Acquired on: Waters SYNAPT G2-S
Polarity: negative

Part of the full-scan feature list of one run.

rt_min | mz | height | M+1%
9.93 | 764.401 | 6.1e2 | -
9.93 | 825.550 | 6.0e2 | -
9.93 | 935.517 | 6.0e2 | -
9.93 | 829.572 | 4.8e2 | -
9.95 | 867.517 | 1.2e3 | -
9.95 | 914.577 | 7.5e2 | -
9.95 | 878.545 | 6.6e2 | -
9.95 | 653.510 | 6.0e2 | -
9.95 | 309.173 | 5.1e2 | -
9.97 | 649.463 | 1.2e3 | -
9.97 | 662.329 | 1.0e3 | -
9.97 | 827.547 | 7.7e2 | -
9.97 | 891.519 | 7.7e2 | -
9.97 | 746.557 | 7.2e2 | -
9.97 | 475.364 | 6.7e2 | -
9.97 | 889.623 | 6.0e2 | -
9.97 | 796.586 | 4.9e2 | -
9.98 | 704.377 | 1.5e3 | -
9.98 | 876.435 | 1.2e3 | -
9.98 | 634.335 | 9.6e2 | -
9.98 | 731.523 | 8.2e2 | -
9.98 | 917.524 | 7.7e2 | -
9.98 | 800.545 | 6.6e2 | -
9.98 | 945.494 | 6.1e2 | -
9.98 | 737.381 | 5.4e2 | -
10.00 | 581.308 | 1.3e3 | -
10.00 | 732.371 | 1.0e3 | -
10.00 | 927.503 | 6.5e2 | -
10.00 | 893.501 | 6.3e2 | -
10.00 | 743.399 | 5.4e2 | -
10.02 | 764.530 | 1.2e3 | 62
10.02 | 483.299 | 1.1e3 | -
10.02 | 878.507 | 1.1e3 | -
10.02 | 788.521 | 9.1e2 | -
10.02 | 997.512 | 9.0e2 | -
10.02 | 648.347 | 8.0e2 | -
10.02 | 824.600 | 6.5e2 | -
10.02 | 882.440 | 6.1e2 | -
10.03 | 838.550 | 9.6e2 | -
10.03 | 934.533 | 9.5e2 | -
10.05 | 790.425 | 7.8e2 | -
10.05 | 717.524 | 7.7e2 | -
10.05 | 855.522 | 7.3e2 | -
10.05 | 733.378 | 6.8e2 | -
10.05 | 664.382 | 5.5e2 | -
10.05 | 904.561 | 4.9e2 | -
10.07 | 795.521 | 1.3e3 | -
10.07 | 927.522 | 1.2e3 | -
10.07 | 878.536 | 1.1e3 | -
10.07 | 910.470 | 9.0e2 | -
10.07 | 824.535 | 7.9e2 | -
10.10 | 477.306 | 1.3e3 | -
10.10 | 891.489 | 1.2e3 | -
10.10 | 676.344 | 8.5e2 | -
10.10 | 785.522 | 8.4e2 | -
10.10 | 705.380 | 7.7e2 | -
10.10 | 731.482 | 7.6e2 | -
10.10 | 690.361 | 7.2e2 | -
10.10 | 746.390 | 5.4e2 | -
10.10 | 907.468 | 4.4e2 | -
10.11 | 890.572 | 1.3e3 | -
10.11 | 780.515 | 1.3e3 | -
10.11 | 879.522 | 1.3e3 | -
10.11 | 764.517 | 1.2e3 | -
10.11 | 706.392 | 1.2e3 | -
10.11 | 836.440 | 9.9e2 | -
10.11 | 365.236 | 9.7e2 | -
10.11 | 776.511 | 6.2e2 | -
10.11 | 664.481 | 6.0e2 | -
10.11 | 916.518 | 5.9e2 | -
10.11 | 816.610 | 5.6e2 | -
10.13 | 297.243 | 1.5e3 | -
10.13 | 896.571 | 9.9e2 | -
10.13 | 730.574 | 8.6e2 | -
10.13 | 906.555 | 7.8e2 | -
10.13 | 797.649 | 6.9e2 | -
10.13 | 849.517 | 6.8e2 | -
10.13 | 926.505 | 6.7e2 | -
10.13 | 919.549 | 6.5e2 | -
10.13 | 726.387 | 4.4e2 | -
10.15 | 902.546 | 1.2e3 | -
10.15 | 749.390 | 1.0e3 | 62
10.15 | 770.503 | 9.0e2 | -
10.15 | 691.461 | 8.3e2 | -
10.15 | 546.281 | 6.9e2 | -
10.15 | 724.496 | 6.7e2 | -
10.15 | 761.498 | 5.4e2 | -
10.15 | 820.513 | 5.4e2 | -
10.17 | 763.402 | 1.4e3 | -
10.17 | 927.541 | 8.7e2 | -
10.17 | 902.507 | 8.5e2 | -
10.17 | 480.311 | 7.5e2 | -
10.17 | 819.534 | 7.0e2 | -
10.17 | 437.230 | 6.9e2 | -
10.17 | 908.482 | 6.7e2 | -
10.17 | 648.348 | 6.6e2 | -
10.17 | 887.458 | 5.8e2 | -
10.17 | 781.515 | 5.4e2 | -
10.17 | 730.510 | 5.2e2 | -
10.17 | 707.394 | 5.1e2 | -
10.18 | 865.548 | 8.9e2 | -
10.18 | 718.392 | 7.7e2 | -
10.18 | 803.562 | 6.6e2 | -
10.18 | 907.554 | 6.4e2 | -
10.18 | 540.303 | 6.3e2 | -
10.18 | 294.182 | 5.4e2 | -
10.20 | 925.502 | 1.1e3 | -
10.20 | 880.523 | 9.2e2 | -
10.20 | 952.520 | 7.3e2 | -
10.20 | 753.438 | 6.9e2 | -
10.20 | 689.480 | 6.1e2 | -
10.20 | 989.479 | 5.3e2 | -
10.22 | 856.510 | 1.2e3 | -
10.22 | 776.415 | 9.0e2 | -
10.22 | 930.538 | 7.9e2 | -
10.22 | 731.518 | 7.9e2 | -
10.22 | 789.416 | 6.0e2 | -
10.22 | 837.440 | 5.9e2 | -
10.22 | 564.403 | 5.6e2 | -
10.23 | 907.481 | 8.2e2 | -
10.23 | 851.521 | 8.0e2 | -
10.23 | 760.401 | 6.6e2 | -
10.23 | 582.348 | 5.6e2 | -
10.25 | 838.542 | 1.2e3 | -
10.25 | 966.526 | 9.2e2 | -
10.25 | 780.505 | 8.8e2 | -
10.25 | 588.430 | 7.9e2 | -
10.25 | 840.454 | 7.8e2 | -
10.25 | 766.525 | 7.3e2 | -
10.25 | 897.543 | 7.1e2 | -
10.25 | 717.513 | 6.8e2 | -
10.25 | 489.259 | 6.0e2 | -
10.28 | 650.365 | 1.3e3 | -
10.28 | 816.443 | 1.1e3 | 48
10.28 | 739.403 | 1.1e3 | -
10.28 | 624.425 | 9.5e2 | -
10.28 | 828.484 | 8.9e2 | -
10.28 | 915.523 | 8.4e2 | -
10.28 | 817.557 | 7.7e2 | -
10.28 | 791.416 | 7.7e2 | -
10.28 | 701.352 | 5.4e2 | -
10.30 | 495.309 | 1.1e3 | -
10.30 | 845.480 | 8.4e2 | -
10.30 | 850.509 | 8.2e2 | -
10.30 | 718.504 | 6.2e2 | -
10.30 | 1001.465 | 5.8e2 | -
10.31 | 808.533 | 1.5e3 | -
10.31 | 515.290 | 1.4e3 | -
10.31 | 437.269 | 1.4e3 | -
10.31 | 889.446 | 1.4e3 | -
10.31 | 748.385 | 1.3e3 | -
10.31 | 495.347 | 1.1e3 | -
10.31 | 895.519 | 1.1e3 | -
10.31 | 136.892 | 1.0e3 | -
10.31 | 691.491 | 8.3e2 | -
10.31 | 803.537 | 8.1e2 | -
10.31 | 536.387 | 7.1e2 | -
10.31 | 871.567 | 6.8e2 | -
10.31 | 809.549 | 6.4e2 | -
10.31 | 646.472 | 5.8e2 | -
10.31 | 798.654 | 5.5e2 | -
10.31 | 664.342 | 4.2e2 | -
10.33 | 891.475 | 1.0e3 | -
10.33 | 824.564 | 9.8e2 | -
10.33 | 839.528 | 9.7e2 | -
10.33 | 735.510 | 8.7e2 | -
10.33 | 719.395 | 6.8e2 | -
10.33 | 881.498 | 5.3e2 | -
10.33 | 668.455 | 5.0e2 | -
10.33 | 669.346 | 5.0e2 | -
10.33 | 830.435 | 4.4e2 | -
10.35 | 855.505 | 1.2e3 | -
10.35 | 875.462 | 7.2e2 | -
10.35 | 650.441 | 6.7e2 | -
10.35 | 750.518 | 5.9e2 | -
10.37 | 731.526 | 1.0e3 | -
10.37 | 753.432 | 7.9e2 | -
10.37 | 266.152 | 5.1e2 | -
10.38 | 879.512 | 1.4e3 | -
10.38 | 744.407 | 6.7e2 | -
10.38 | 899.466 | 6.5e2 | -
10.38 | 732.518 | 6.4e2 | -
10.38 | 681.268 | 5.6e2 | -
10.38 | 893.491 | 5.6e2 | -
10.38 | 918.539 | 5.3e2 | -
10.40 | 295.228 | 1.2e3 | -
10.40 | 911.480 | 9.8e2 | -
10.40 | 599.319 | 5.0e2 | -
10.42 | 853.506 | 8.6e2 | -
10.42 | 818.508 | 8.2e2 | -
10.42 | 777.449 | 6.0e2 | -
10.42 | 511.302 | 5.6e2 | -
10.43 | 887.449 | 1.2e3 | -
10.43 | 473.282 | 1.1e3 | -
10.43 | 876.488 | 1.0e3 | -
10.43 | 834.616 | 8.9e2 | -
10.43 | 825.559 | 8.0e2 | -
10.43 | 885.464 | 7.4e2 | -
10.43 | 1021.520 | 5.7e2 | -
10.46 | 780.544 | 1.4e3 | -
10.46 | 878.537 | 1.1e3 | -
10.46 | 902.519 | 9.3e2 | -
10.46 | 791.391 | 7.9e2 | -
10.46 | 917.537 | 7.7e2 | -
10.46 | 845.478 | 7.6e2 | -
10.46 | 901.501 | 7.4e2 | -
10.46 | 832.445 | 5.7e2 | -
10.46 | 823.427 | 5.1e2 | -
10.48 | 855.519 | 1.4e3 | -
10.48 | 864.510 | 9.1e2 | -
10.48 | 849.539 | 8.9e2 | -
10.48 | 766.510 | 8.0e2 | -
10.48 | 818.431 | 6.4e2 | -
10.48 | 895.513 | 6.4e2 | -
10.48 | 525.283 | 6.2e2 | -
10.48 | 663.454 | 6.1e2 | -
10.48 | 791.550 | 5.7e2 | -
10.48 | 482.338 | 5.0e2 | -
10.48 | 751.515 | 4.6e2 | -
10.50 | 778.404 | 1.3e3 | -
10.50 | 841.451 | 1.2e3 | -
10.50 | 760.506 | 1.1e3 | -
10.50 | 845.547 | 9.9e2 | -
10.50 | 794.503 | 9.3e2 | -
10.50 | 883.444 | 8.9e2 | -
10.50 | 583.197 | 8.9e2 | -
10.50 | 664.382 | 8.3e2 | -
10.50 | 888.445 | 8.3e2 | -
10.50 | 765.371 | 7.0e2 | -
10.50 | 897.552 | 6.2e2 | -
10.50 | 653.239 | 5.9e2 | -
10.50 | 968.467 | 5.5e2 | -
10.50 | 1027.470 | 4.7e2 | -
10.51 | 725.511 | 7.0e2 | -
10.51 | 779.385 | 5.2e2 | -
10.53 | 890.568 | 1.4e3 | -
10.53 | 900.566 | 1.3e3 | -
10.53 | 808.525 | 1.3e3 | 74
10.53 | 870.555 | 1.2e3 | -
10.53 | 892.483 | 1.0e3 | -
10.53 | 688.547 | 9.9e2 | -
10.53 | 819.529 | 9.1e2 | -
10.53 | 860.443 | 8.0e2 | -
10.53 | 915.523 | 8.0e2 | 67
10.53 | 969.474 | 5.9e2 | -
10.53 | 689.477 | 5.7e2 | -
10.53 | 800.545 | 5.3e2 | -
10.53 | 799.422 | 5.0e2 | -
10.55 | 957.441 | 1.5e3 | -
10.55 | 803.414 | 1.1e3 | 82
10.55 | 868.514 | 1.0e3 | -
10.55 | 780.506 | 9.9e2 | -
10.55 | 781.545 | 8.1e2 | -
10.55 | 835.425 | 7.9e2 | -
10.55 | 874.468 | 7.7e2 | -
10.55 | 927.522 | 7.6e2 | -
10.55 | 887.436 | 7.3e2 | -
10.55 | 788.512 | 6.1e2 | -
10.55 | 925.496 | 6.1e2 | -
10.55 | 136.892 | 5.1e2 | -
10.57 | 891.468 | 1.1e3 | -
10.57 | 383.352 | 1.0e3 | -
10.57 | 877.543 | 9.6e2 | -
10.57 | 843.463 | 8.9e2 | -
10.57 | 862.426 | 7.5e2 | -
10.57 | 886.469 | 6.7e2 | -
10.57 | 749.493 | 5.7e2 | -
10.58 | 903.555 | 1.2e3 | -
10.58 | 865.429 | 1.0e3 | -
10.58 | 911.456 | 1.0e3 | 63
10.58 | 882.441 | 1.0e3 | -
10.58 | 869.534 | 8.2e2 | -
10.58 | 869.426 | 7.8e2 | -
10.58 | 749.574 | 5.4e2 | -
10.60 | 848.534 | 1.5e3 | -
10.60 | 893.537 | 1.5e3 | -
10.60 | 934.535 | 1.3e3 | -
10.60 | 365.342 | 9.4e2 | -
10.60 | 297.244 | 9.2e2 | -
10.60 | 871.442 | 8.8e2 | -
10.60 | 872.446 | 8.3e2 | -
10.60 | 875.437 | 7.2e2 | -
10.60 | 918.535 | 6.1e2 | -
10.62 | 891.522 | 1.0e3 | -
10.62 | 781.489 | 9.4e2 | -
10.62 | 735.479 | 8.1e2 | -
10.62 | 914.576 | 6.5e2 | -
10.65 | 876.473 | 9.5e2 | -
10.65 | 851.529 | 6.3e2 | -
10.65 | 850.520 | 5.8e2 | -
10.66 | 748.567 | 1.4e3 | -
10.66 | 805.422 | 8.2e2 | -
10.66 | 842.437 | 7.3e2 | -
10.66 | 902.502 | 6.7e2 | -
10.66 | 554.317 | 5.7e2 | -
10.68 | 619.478 | 1.3e3 | -
10.68 | 663.461 | 1.0e3 | -
10.68 | 844.536 | 1.0e3 | -
10.68 | 890.434 | 1.0e3 | -
10.68 | 665.439 | 9.4e2 | -
10.68 | 809.544 | 9.3e2 | -
10.68 | 705.501 | 7.9e2 | -
10.68 | 971.459 | 6.5e2 | -
10.68 | 830.433 | 6.2e2 | -
10.70 | 819.411 | 1.5e3 | -
10.70 | 864.442 | 1.4e3 | -
10.70 | 465.340 | 1.3e3 | -
10.70 | 1011.486 | 1.3e3 | -
10.70 | 791.416 | 1.1e3 | -
10.70 | 958.443 | 1.1e3 | -
10.70 | 791.381 | 1.1e3 | -
10.70 | 792.539 | 9.6e2 | -
10.70 | 935.544 | 8.8e2 | -
10.70 | 845.520 | 8.3e2 | -
10.70 | 808.541 | 7.8e2 | -
10.70 | 509.287 | 5.0e2 | -
10.71 | 808.413 | 1.5e3 | -
10.71 | 791.433 | 1.4e3 | -
10.71 | 819.494 | 1.2e3 | 65
10.71 | 563.342 | 1.1e3 | -
10.71 | 1009.473 | 9.9e2 | -
10.71 | 790.509 | 9.8e2 | -
10.71 | 894.537 | 8.5e2 | 67
10.71 | 844.484 | 7.4e2 | -
10.71 | 339.199 | 6.5e2 | -
10.71 | 706.471 | 6.2e2 | -
10.73 | 874.459 | 1.5e3 | -
10.73 | 834.428 | 1.4e3 | -
10.73 | 804.416 | 1.1e3 | -
10.73 | 724.493 | 1.0e3 | -
10.73 | 717.510 | 9.7e2 | -
10.73 | 591.467 | 8.3e2 | -
10.73 | 726.507 | 7.3e2 | -
10.73 | 765.364 | 5.6e2 | -
10.75 | 700.495 | 1.1e3 | -
10.75 | 859.441 | 1.0e3 | -
10.75 | 829.430 | 9.3e2 | -
10.75 | 824.567 | 8.3e2 | -
10.75 | 870.543 | 7.8e2 | -
10.75 | 834.612 | 6.1e2 | -
10.75 | 948.460 | 5.3e2 | -
10.77 | 898.463 | 1.3e3 | -
10.77 | 823.518 | 8.5e2 | -
10.77 | 801.528 | 7.7e2 | -
10.77 | 1010.475 | 7.4e2 | -
10.77 | 863.451 | 7.2e2 | -
10.77 | 919.439 | 6.7e2 | -
10.77 | 836.415 | 6.6e2 | -
10.78 | 552.463 | 1.5e3 | -
10.78 | 816.531 | 1.3e3 | -
10.78 | 894.542 | 9.2e2 | -
10.78 | 294.182 | 6.9e2 | -
10.78 | 850.555 | 6.1e2 | -
10.80 | 838.435 | 1.5e3 | -
10.80 | 861.455 | 1.3e3 | -
10.80 | 865.435 | 1.3e3 | 76
10.80 | 793.500 | 1.3e3 | -
10.80 | 677.437 | 9.4e2 | -
10.80 | 701.509 | 7.0e2 | -
10.80 | 999.486 | 5.4e2 | -
10.83 | 937.461 | 1.4e3 | -
10.83 | 809.414 | 8.7e2 | -
10.83 | 875.529 | 8.6e2 | -
10.83 | 835.436 | 8.4e2 | -
10.83 | 495.333 | 8.3e2 | -
10.83 | 850.448 | 8.1e2 | -
10.83 | 878.508 | 7.2e2 | -
10.83 | 351.220 | 6.0e2 | -
10.83 | 781.542 | 5.5e2 | -
10.83 | 600.465 | 5.4e2 | -
10.83 | 880.615 | 4.8e2 | -
10.85 | 785.526 | 1.1e3 | -
10.85 | 297.243 | 8.1e2 | -
10.85 | 891.475 | 6.3e2 | -
10.85 | 830.428 | 6.0e2 | -
10.85 | 911.632 | 5.3e2 | -
10.85 | 235.101 | 4.9e2 | -
10.86 | 822.428 | 1.5e3 | -
10.86 | 863.435 | 1.4e3 | -
10.86 | 922.439 | 8.8e2 | -
10.86 | 812.438 | 7.1e2 | -
10.86 | 869.431 | 6.8e2 | -
10.86 | 677.518 | 6.3e2 | -
10.86 | 553.466 | 6.0e2 | -
10.86 | 706.505 | 5.2e2 | -
10.86 | 840.500 | 4.7e2 | -
10.88 | 646.472 | 1.2e3 | -
10.88 | 816.542 | 1.1e3 | -
10.88 | 844.533 | 1.1e3 | 59
10.88 | 818.430 | 5.8e2 | -
10.88 | 251.133 | 4.9e2 | -
10.90 | 822.552 | 1.4e3 | -
10.90 | 891.450 | 1.2e3 | -
10.90 | 804.545 | 1.0e3 | -
10.90 | 860.440 | 1.0e3 | -
10.90 | 709.491 | 9.7e2 | -
10.90 | 871.436 | 8.6e2 | -
10.90 | 803.516 | 8.5e2 | -
10.90 | 818.564 | 7.7e2 | -
10.90 | 794.561 | 7.3e2 | -
